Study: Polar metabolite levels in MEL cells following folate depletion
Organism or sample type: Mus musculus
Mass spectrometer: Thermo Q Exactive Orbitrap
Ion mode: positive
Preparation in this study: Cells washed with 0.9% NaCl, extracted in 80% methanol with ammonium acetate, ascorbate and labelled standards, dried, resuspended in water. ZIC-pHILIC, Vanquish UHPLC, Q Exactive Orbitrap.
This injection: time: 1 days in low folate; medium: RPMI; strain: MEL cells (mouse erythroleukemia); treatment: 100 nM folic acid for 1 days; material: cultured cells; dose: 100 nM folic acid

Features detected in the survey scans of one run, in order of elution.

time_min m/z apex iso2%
4.39 291.172 8.1e4 -
4.39 223.108 6.6e4 -
4.39 236.164 5.9e4 -
4.39 266.091 5.6e4 -
4.39 126.066 5.6e4 -
4.42 138.034 2.3e5 -
4.42 130.050 1.9e5 -
4.42 176.038 1.4e5 -
4.42 316.150 7.8e4 -
4.42 90.055 6.4e4 -
4.42 227.183 6.3e4 -
4.42 257.153 5.6e4 -
4.44 101.071 6.3e4 -
4.47 222.122 1.2e5 -
4.47 98.096 6.8e4 -
4.47 168.123 6.7e4 -
4.47 774.597 6.5e4 -
4.47 170.092 6.2e4 -
4.47 144.066 5.5e4 -
4.47 100.076 5.3e4 -
4.49 178.053 8.6e4 -
4.51 220.109 8.9e4 -
4.51 246.114 7.4e4 -
4.54 219.142 6.4e4 -
4.54 112.076 5.8e4 -
4.54 298.114 3.6e5 -
4.56 183.168 9.7e4 -
4.56 200.128 6.7e4 -
4.56 190.126 6.4e4 -
4.56 153.051 5.6e4 -
4.59 172.116 6.0e5 -
4.59 210.134 4.7e5 -
4.59 143.154 4.3e5 -
4.59 196.083 3.9e5 -
4.59 162.998 2.4e5 -
4.59 146.118 2.1e5 -
4.59 217.082 2.1e5 -
4.59 230.140 1.7e5 -
4.59 202.107 1.6e5 -
4.59 178.072 1.6e5 -
4.59 174.077 1.6e5 -
4.59 186.149 1.2e5 -
4.59 137.046 1.0e5 -
4.59 247.166 9.2e4 -
4.59 163.133 8.8e4 -
4.59 267.077 7.7e4 -
4.59 199.049 7.7e4 -
4.59 184.097 7.4e4 -
4.59 144.066 7.1e4 -
4.59 286.140 7.0e4 -
4.59 141.066 6.9e4 -
4.59 705.525 6.3e4 -
4.59 211.200 6.1e4 -
4.59 256.227 6.0e4 -
4.59 242.175 6.0e4 -
4.59 193.134 5.7e4 -
4.59 203.183 5.6e4 -
4.59 209.154 5.5e4 -
4.61 166.072 7.7e5 -
4.61 218.139 6.5e5 -
4.61 290.153 5.4e5 -
4.61 240.071 1.8e5 -
4.61 155.107 9.8e4 -
4.61 148.025 8.8e4 -
4.61 355.216 7.2e4 -
4.61 238.180 7.0e4 -
4.61 158.137 6.5e4 -
4.61 814.686 5.7e4 -
4.61 160.181 5.5e4 -
4.61 91.743 5.3e4 -
4.62 268.103 6.7e4 -
4.64 114.066 2.6e5 -
4.64 326.146 7.6e4 -
4.64 718.537 5.9e4 -
4.64 355.368 5.7e4 -
4.66 118.082 2.8e5 -
4.66 234.982 2.4e5 -
4.66 267.009 2.3e5 -
4.66 139.067 2.1e5 -
4.66 709.515 1.8e5 -
4.66 116.079 1.3e5 -
4.66 245.027 1.1e5 -
4.66 282.982 6.8e4 -
4.66 282.150 6.4e4 -
4.66 128.071 5.7e4 -
4.66 454.419 5.7e4 -
4.66 331.197 5.4e4 -
4.68 277.199 1.1e5 -
4.68 112.087 8.1e4 -
4.68 405.133 8.0e4 -
4.68 156.138 7.2e4 -
4.68 809.586 5.8e4 -
4.68 227.184 5.5e4 -
4.68 178.972 5.2e4 -
4.69 336.195 1.1e5 -
4.71 117.089 1.9e5 -
4.71 96.081 1.7e5 -
4.71 117.089 1.5e5 -
4.71 140.082 1.1e5 -
4.71 122.071 9.0e4 -
